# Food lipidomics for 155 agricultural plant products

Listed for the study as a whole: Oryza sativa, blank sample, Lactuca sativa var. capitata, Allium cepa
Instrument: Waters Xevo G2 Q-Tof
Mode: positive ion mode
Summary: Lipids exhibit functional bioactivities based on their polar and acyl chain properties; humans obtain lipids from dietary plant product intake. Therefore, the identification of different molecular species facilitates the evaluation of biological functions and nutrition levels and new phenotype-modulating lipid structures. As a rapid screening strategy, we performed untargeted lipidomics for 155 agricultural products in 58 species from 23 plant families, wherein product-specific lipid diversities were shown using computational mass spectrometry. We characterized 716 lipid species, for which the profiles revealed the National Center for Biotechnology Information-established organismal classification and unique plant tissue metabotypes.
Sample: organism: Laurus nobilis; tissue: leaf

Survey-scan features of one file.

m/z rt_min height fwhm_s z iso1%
891.598 6.48 1.1e3 4 - -
835.764 6.48 1.1e3 6 - -
960.650 6.48 8.5e2 4 - -
708.678 6.48 7.8e2 4 - -
799.630 6.48 7.2e2 12 - -
677.608 6.48 5.2e2 9 - -
761.683 6.48 5.1e2 4 - -
712.495 6.49 9.0e2 8 - -
581.545 6.49 6.6e2 2 - -
715.501 6.49 5.8e2 8 - -
717.637 6.49 5.5e2 4 - -
1462.978 6.49 1.9e3 7 - -
767.649 6.49 7.0e2 2 - -
598.578 6.49 6.9e2 1 - -
677.599 6.49 6.4e2 5 - -
898.735 6.49 6.2e2 2 - -
271.246 6.49 5.6e2 3 - -
910.742 6.49 4.2e2 6 - -
745.589 6.49 4.2e2 5 - -
381.345 6.49 3.8e2 3 - -
829.750 6.49 3.7e2 3 - -
874.505 6.50 1.8e3 2 - -
955.745 6.50 1.5e3 3 - -
743.660 6.50 9.0e2 8 - -
957.649 6.50 7.2e2 2 - -
465.473 6.50 6.7e2 5 - -
707.631 6.50 6.4e2 3 - -
190.960 6.50 6.4e2 11 - -
883.786 6.50 6.2e2 4 - -
892.540 6.50 5.6e2 3 - -
279.158 6.50 4.6e2 3 - -
188.959 6.50 8.3e2 11 - -
728.663 6.50 7.4e2 2 - -
980.770 6.50 7.4e2 4 - -
1055.871 6.50 5.7e2 4 - -
1052.871 6.50 4.5e2 2 - -
646.590 6.50 2.7e3 3 1 48
748.690 6.50 1.8e3 3 - -
391.283 6.50 1.6e3 46 - -
958.769 6.50 1.1e3 3 - -
800.725 6.50 1.0e3 4 - -
979.747 6.50 6.6e2 3 - -
764.610 6.50 6.0e2 4 - -
790.712 6.50 6.0e2 2 - -
1465.976 6.50 3.9e2 2 - -
690.511 6.51 1.5e3 5 1 39
688.486 6.51 1.3e3 2 - -
838.606 6.51 4.4e2 3 - -
895.532 6.51 4.0e2 6 - -
922.746 6.51 4.0e2 3 - -
573.482 6.51 3.9e2 11 - -
740.619 6.51 2.1e3 5 1 40
797.645 6.51 1.5e3 4 - -
723.589 6.51 1.2e3 3 - -
898.713 6.51 8.8e2 3 - -
706.640 6.51 7.5e2 4 - -
555.444 6.51 7.2e2 3 - -
979.773 6.51 6.8e2 5 - -
327.215 6.51 6.3e2 5 - -
1068.868 6.51 5.3e2 3 - -
769.677 6.52 1.0e3 3 - -
724.596 6.52 9.9e2 5 - -
823.674 6.52 8.1e2 5 - -
742.635 6.52 7.2e2 3 - -
855.706 6.52 6.9e2 6 - -
129.103 6.52 4.9e2 13 - -
873.584 6.53 1.6e3 7 - -
893.542 6.53 1.0e3 6 - -
941.792 6.53 9.7e2 3 1 45
822.653 6.53 9.2e2 5 - -
824.689 6.53 8.9e2 4 - -
894.533 6.53 8.8e2 3 - -
774.269 6.53 8.7e2 5 - -
689.488 6.53 6.9e2 6 - -
770.691 6.53 5.6e2 3 - -
843.721 6.53 3.8e2 3 - -
1463.980 6.53 1.5e3 8 1 41
772.275 6.53 1.4e3 5 - -
723.598 6.53 1.3e3 5 - -
295.193 6.53 9.1e2 2 - -
876.532 6.53 8.4e2 3 - -
833.754 6.53 7.9e2 2 - -
712.486 6.53 7.0e2 8 - -
894.709 6.53 6.6e2 3 - -
613.551 6.53 5.9e2 3 - -
796.648 6.53 5.7e2 2 - -
788.597 6.53 5.5e2 3 - -
729.656 6.54 2.2e3 5 - -
766.637 6.54 2.0e3 3 - -
710.625 6.54 1.4e3 3 - -
814.681 6.54 1.0e3 3 - -
1054.874 6.54 9.6e2 10 - -
217.193 6.54 5.1e2 4 - -
959.669 6.54 4.7e2 3 - -
771.704 6.54 3.9e2 3 - -
740.479 6.54 3.9e2 3 - -
947.793 6.55 8.2e2 5 1 75
956.753 6.55 7.6e2 3 - -
831.740 6.55 6.9e2 5 - -
813.706 6.55 6.3e2 3 - -
